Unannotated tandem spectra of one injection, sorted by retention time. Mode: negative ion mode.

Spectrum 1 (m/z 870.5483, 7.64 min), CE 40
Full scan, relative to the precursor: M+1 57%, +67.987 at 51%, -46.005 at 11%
strong (>30%): 214.8380
medium (5-30%): 109.9990 300.9870 375.7595 375.8124 639.0422 671.3730 788.7392 805.5352

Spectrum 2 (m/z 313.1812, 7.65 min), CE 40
strong (>30%): 91.0210 300.9915 313.1853
medium (5-30%): 157.0884 174.9568 176.9617 252.9924 264.9918 272.9999 292.9876

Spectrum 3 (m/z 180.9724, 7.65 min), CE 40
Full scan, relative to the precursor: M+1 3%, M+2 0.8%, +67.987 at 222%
strong (>30%): 112.9845
weak (<5%): 59.0127 71.0127 89.0232 101.0232

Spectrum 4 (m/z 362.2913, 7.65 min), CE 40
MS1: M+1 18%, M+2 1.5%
strong (>30%): 158.9796 215.1414 215.1674 294.2153 300.9977
medium (5-30%): 109.0781 130.9833 226.9690 276.2077 316.1998

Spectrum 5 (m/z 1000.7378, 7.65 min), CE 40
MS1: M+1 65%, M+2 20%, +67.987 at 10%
strong (>30%): 279.2328 301.0128 1000.7380
medium (5-30%): 78.9583 152.9953 300.9692 330.3225 617.9726 710.2257

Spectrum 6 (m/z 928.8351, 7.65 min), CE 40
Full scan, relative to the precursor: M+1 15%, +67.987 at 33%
strong (>30%): 300.9999
medium (5-30%): 208.0685 391.9683 439.7863 465.2481 720.1099

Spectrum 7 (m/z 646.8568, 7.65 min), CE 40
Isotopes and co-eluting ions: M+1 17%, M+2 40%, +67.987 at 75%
strong (>30%): 216.1886 300.9839
medium (5-30%): 139.0893 288.2509 590.1207

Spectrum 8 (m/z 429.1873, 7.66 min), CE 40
strong (>30%): 89.0233 112.9775 112.9858 157.0129 293.2167 300.9868 361.2050 409.0005
medium (5-30%): 315.2000 388.9950

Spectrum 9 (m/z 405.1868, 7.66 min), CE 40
strong (>30%): 112.9857 269.2165 300.9825 337.2044 364.9860
medium (5-30%): 228.9952 240.9926 324.9931 384.9925

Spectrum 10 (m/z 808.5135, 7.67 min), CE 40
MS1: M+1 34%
strong (>30%): 213.9697 300.9904
medium (5-30%): 213.9957 477.9007 495.4821 555.8960

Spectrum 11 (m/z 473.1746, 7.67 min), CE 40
strong (>30%): 112.9855 213.9401 213.9758 269.2155 452.9957 455.3232
medium (5-30%): 300.9768 301.0099 337.2040 379.2730

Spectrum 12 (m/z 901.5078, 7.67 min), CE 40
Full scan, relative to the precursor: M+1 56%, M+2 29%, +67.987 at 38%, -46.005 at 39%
strong (>30%): 215.8934
medium (5-30%): 85.0687 128.8530 193.0393 300.9655 301.0000 575.3322 722.0457 888.6799

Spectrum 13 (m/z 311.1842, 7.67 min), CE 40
strong (>30%): 146.9603 174.9554
medium (5-30%): 118.9652 242.9435 243.1963
weak (<5%): 217.9665

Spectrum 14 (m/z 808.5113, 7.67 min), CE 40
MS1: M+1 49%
strong (>30%): 300.9920
medium (5-30%): 101.1336 180.1483 198.0566 295.1197 374.0870 645.4832 653.4492 710.3823 710.5162

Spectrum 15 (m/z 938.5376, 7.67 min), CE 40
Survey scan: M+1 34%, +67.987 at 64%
strong (>30%): 300.9676 301.0104 704.9526 710.2579
medium (5-30%): 128.0609 389.2299 715.2350 760.4015

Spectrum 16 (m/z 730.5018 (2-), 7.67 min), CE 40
strong (>30%): 213.3478 279.2331 730.5032
medium (5-30%): 152.9951 213.3218 255.2340 271.2278 295.2290 300.9763 301.0178

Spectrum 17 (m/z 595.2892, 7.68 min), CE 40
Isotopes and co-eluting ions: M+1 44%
strong (>30%): 78.9582 152.9962 300.9657 301.0090 595.2906
medium (5-30%): 51.0668 112.9855 279.2345 503.2461 564.5797

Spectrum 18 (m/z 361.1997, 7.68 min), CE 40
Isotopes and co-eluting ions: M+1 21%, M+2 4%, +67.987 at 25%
strong (>30%): 89.0232 157.0112 215.8924 293.2122 315.1955 361.1996
medium (5-30%): 112.9853 275.2025 293.1805 340.9906

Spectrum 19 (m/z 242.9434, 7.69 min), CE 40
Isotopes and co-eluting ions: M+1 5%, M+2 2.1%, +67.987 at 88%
strong (>30%): 146.9603 174.9554
medium (5-30%): 118.9651
weak (<5%): 160.9761 197.1900

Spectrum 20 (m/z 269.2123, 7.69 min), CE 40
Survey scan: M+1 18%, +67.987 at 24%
strong (>30%): 269.2124
weak (<5%): 116.9957 132.9795 139.1131 200.9985 225.2256 228.9924 240.9918 248.9976 251.2052

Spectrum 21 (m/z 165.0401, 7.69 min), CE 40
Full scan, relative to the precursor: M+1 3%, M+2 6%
strong (>30%): 149.0087 165.0401
medium (5-30%): 74.9896 136.9314
weak (<5%): 91.0209 93.0001

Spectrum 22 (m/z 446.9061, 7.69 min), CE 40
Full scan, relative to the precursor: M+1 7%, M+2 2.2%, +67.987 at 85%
strong (>30%): 146.9603 174.9554 242.9434
medium (5-30%): 310.9302
weak (<5%): 118.9667 174.9308 300.9682 301.0100

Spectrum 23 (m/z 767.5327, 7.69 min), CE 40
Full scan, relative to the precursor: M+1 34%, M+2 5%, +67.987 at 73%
strong (>30%): 113.0242 255.2362 279.2353 300.9686 301.0122 710.3618
medium (5-30%): 174.9027 352.2410 603.4323 630.7303

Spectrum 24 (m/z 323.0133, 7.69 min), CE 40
strong (>30%): 216.9914 217.9584 217.9836 255.1996 262.9962 283.0049 300.9789 302.9926
medium (5-30%): 242.9895 301.0118

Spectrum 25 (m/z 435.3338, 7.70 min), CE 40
strong (>30%): 131.0831 214.2693 435.3339
medium (5-30%): 245.7337 300.9873 328.9860 414.9953

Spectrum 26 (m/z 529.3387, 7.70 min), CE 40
strong (>30%): 300.9665 301.0078 529.3402
medium (5-30%): 59.0131 272.0837

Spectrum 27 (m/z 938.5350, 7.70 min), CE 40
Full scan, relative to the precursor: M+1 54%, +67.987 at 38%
strong (>30%): 213.8594 300.9838
medium (5-30%): 105.1358 111.1211 213.8847 266.8732

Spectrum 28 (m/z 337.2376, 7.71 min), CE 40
strong (>30%): 269.2122
medium (5-30%): 132.9799 200.9686 240.9912 276.9898 291.1936 296.9974 300.9781 301.0225 316.9886

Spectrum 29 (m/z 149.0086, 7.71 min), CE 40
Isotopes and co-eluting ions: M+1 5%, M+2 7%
strong (>30%): 149.0086
medium (5-30%): 74.9895
weak (<5%): 56.8989 66.9684 93.0009

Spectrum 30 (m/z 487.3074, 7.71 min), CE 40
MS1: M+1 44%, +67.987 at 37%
strong (>30%): 301.0076 443.3235 487.3075
medium (5-30%): 109.0653 114.0652

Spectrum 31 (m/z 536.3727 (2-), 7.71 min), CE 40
strong (>30%): 213.7594 300.9935 339.3264 536.3730
medium (5-30%): 78.9586 112.9850 126.7798 202.0197 213.7853 643.6063

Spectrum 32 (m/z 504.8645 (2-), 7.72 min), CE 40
strong (>30%): 164.9265 174.9578 279.2320 300.9902 710.1647
medium (5-30%): 136.9331 232.9170 242.9453 300.9042 369.1694

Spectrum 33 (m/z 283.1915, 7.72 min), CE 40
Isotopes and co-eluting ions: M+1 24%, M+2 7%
strong (>30%): 239.2014 283.1952
medium (5-30%): 169.1602 194.9886 214.9952 215.1657 216.9915 242.9879 262.9961 268.0421

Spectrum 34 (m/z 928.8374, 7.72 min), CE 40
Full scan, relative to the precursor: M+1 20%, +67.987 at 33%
strong (>30%): 300.9813
medium (5-30%): 116.0308 137.9302 266.9571 318.0738 591.0345 710.0916 724.2563 824.1382

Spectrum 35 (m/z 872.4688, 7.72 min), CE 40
strong (>30%): 300.9851
medium (5-30%): 64.0521 112.9858 158.8802 215.0712 647.1248 709.3940 778.0226

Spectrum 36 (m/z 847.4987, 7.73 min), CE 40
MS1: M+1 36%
strong (>30%): 300.9979
medium (5-30%): 74.9268 78.9581 83.0304 158.8666 269.2122 433.4450 571.2759 709.3283 723.0562

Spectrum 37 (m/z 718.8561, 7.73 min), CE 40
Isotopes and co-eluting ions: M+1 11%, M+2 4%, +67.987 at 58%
strong (>30%): 300.9715 301.0152 709.5977
medium (5-30%): 221.8056 633.2740

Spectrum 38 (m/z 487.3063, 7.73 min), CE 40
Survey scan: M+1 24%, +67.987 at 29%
strong (>30%): 214.9489 214.9748 300.9846 443.3237 487.3068
medium (5-30%): 125.0614 207.0997 220.9786 358.8399 447.0111

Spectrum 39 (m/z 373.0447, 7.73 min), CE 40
strong (>30%): 91.0216 146.9605 174.9555 208.9781 225.0079 304.9128 305.1783 357.0153
medium (5-30%): 301.0007 352.9921

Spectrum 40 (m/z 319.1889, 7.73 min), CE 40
strong (>30%): 112.9844 114.9887 319.1892
medium (5-30%): 92.9953 251.2033 271.1714 278.9911 298.9953 300.9818
weak (<5%): 290.9875

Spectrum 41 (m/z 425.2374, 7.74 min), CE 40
strong (>30%): 425.2374
medium (5-30%): 96.9591 174.9569 288.9407 300.9678 301.0104 384.9964 404.9995
weak (<5%): 112.9857 365.0002

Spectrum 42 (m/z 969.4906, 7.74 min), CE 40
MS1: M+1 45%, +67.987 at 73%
strong (>30%): 140.1313 259.9318 300.9717 301.0258 710.0739 834.3848

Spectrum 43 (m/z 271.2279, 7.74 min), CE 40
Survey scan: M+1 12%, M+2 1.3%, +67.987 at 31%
strong (>30%): 271.2279
weak (<5%): 154.9944 202.9939 204.9901 211.0003 225.2253 230.9879 250.9967 253.2215 269.2167

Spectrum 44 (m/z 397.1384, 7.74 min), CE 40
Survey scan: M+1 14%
strong (>30%): 397.1385
medium (5-30%): 167.0870 300.9867 381.1138
weak (<5%): 90.9327 96.9593 192.9305 205.1612 229.0463 376.9970

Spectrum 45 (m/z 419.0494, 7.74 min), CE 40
strong (>30%): 214.8907
medium (5-30%): 121.0951 214.8656 221.0036 237.9482 301.0082 378.9965 399.0067

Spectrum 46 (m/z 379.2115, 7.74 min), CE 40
strong (>30%): 146.9602 174.9554
medium (5-30%): 242.9433
weak (<5%): 118.9652 300.9778

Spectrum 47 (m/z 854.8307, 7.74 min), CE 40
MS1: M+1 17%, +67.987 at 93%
strong (>30%): 216.1490
medium (5-30%): 104.9389 194.2284 245.9914 268.1627 300.9743 301.0076 379.6546 389.7325 680.8281

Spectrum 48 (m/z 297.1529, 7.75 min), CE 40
strong (>30%): 214.1039 235.2065 297.1571
medium (5-30%): 160.9776 183.0108 214.1302 228.9927 256.9878 276.9885 279.1951

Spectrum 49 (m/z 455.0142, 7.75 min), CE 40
strong (>30%): 112.9848 214.0838 214.1235
medium (5-30%): 114.9894 214.1614 214.1915 248.9624 250.9675 291.2108 300.9774

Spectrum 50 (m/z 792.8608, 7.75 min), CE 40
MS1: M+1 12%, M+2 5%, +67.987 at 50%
strong (>30%): 215.0918
medium (5-30%): 264.2616 300.9772 558.8254 572.8414 699.3995

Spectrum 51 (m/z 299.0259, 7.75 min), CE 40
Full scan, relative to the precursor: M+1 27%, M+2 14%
strong (>30%): 150.9879 215.1115 282.9949
medium (5-30%): 94.9246 152.9678 208.9787 225.0093 238.9953 266.9682 278.9907

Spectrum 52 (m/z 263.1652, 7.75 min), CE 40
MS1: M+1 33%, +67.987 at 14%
strong (>30%): 219.1750 263.1653
medium (5-30%): 78.9582 166.9933 194.9884 202.9948 214.9949 223.0014 242.9904
weak (<5%): 192.9935

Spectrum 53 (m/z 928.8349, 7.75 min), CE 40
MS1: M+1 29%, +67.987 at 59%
strong (>30%): 300.9960
medium (5-30%): 158.8841 211.0300 297.8619 530.2839 710.2808 715.7045 868.4031 911.6527

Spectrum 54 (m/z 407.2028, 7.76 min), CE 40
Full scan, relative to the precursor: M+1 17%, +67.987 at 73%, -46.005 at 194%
strong (>30%): 112.9845 271.2281 300.9944 339.2160
medium (5-30%): 167.7897 326.9906 347.0031 366.9961 382.4596 386.9962

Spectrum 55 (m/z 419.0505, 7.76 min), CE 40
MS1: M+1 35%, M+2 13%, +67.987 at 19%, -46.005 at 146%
strong (>30%): 300.9727 301.0157
medium (5-30%): 63.0541 153.1513 378.9844

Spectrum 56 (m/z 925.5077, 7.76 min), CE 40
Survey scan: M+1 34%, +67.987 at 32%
strong (>30%): 300.9820 709.5445
medium (5-30%): 238.8924 298.2826 534.4118 672.7092

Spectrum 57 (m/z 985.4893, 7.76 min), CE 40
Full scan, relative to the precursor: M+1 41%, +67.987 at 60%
strong (>30%): 215.1704
medium (5-30%): 97.0264 158.9723 232.8262 300.9830 447.7330

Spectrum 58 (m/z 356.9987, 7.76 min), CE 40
strong (>30%): 215.1607 300.9864 336.9962
medium (5-30%): 112.9857 215.1859 266.9914 282.9991 288.9388 290.9902 316.9879

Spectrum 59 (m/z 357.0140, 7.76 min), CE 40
strong (>30%): 216.1658 357.0184
medium (5-30%): 130.9842 174.9563 276.9923 288.9382 288.9933 301.0075 316.9913 336.9979

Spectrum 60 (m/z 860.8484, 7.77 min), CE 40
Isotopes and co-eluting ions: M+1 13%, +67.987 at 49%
strong (>30%): 85.8741 174.0708 237.8185 300.9983 409.8673 544.2596

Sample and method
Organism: Triticum aestivum
Instrument: Thermo Q Exactive HF-X Orbitrap
Study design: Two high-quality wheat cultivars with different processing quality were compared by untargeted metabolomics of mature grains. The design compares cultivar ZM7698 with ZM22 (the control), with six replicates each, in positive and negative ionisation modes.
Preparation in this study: Grains (100 mg) ground in liquid nitrogen, extracted with 80% methanol, diluted to 53% methanol. Hypersil Gold C18 column, 12-min gradient, Q Exactive HF-X, positive and negative polarity.
Material: grain
Method: negative polarity, C18
Strain: Zhengmai 7698
Extract: 80% methanol
Study: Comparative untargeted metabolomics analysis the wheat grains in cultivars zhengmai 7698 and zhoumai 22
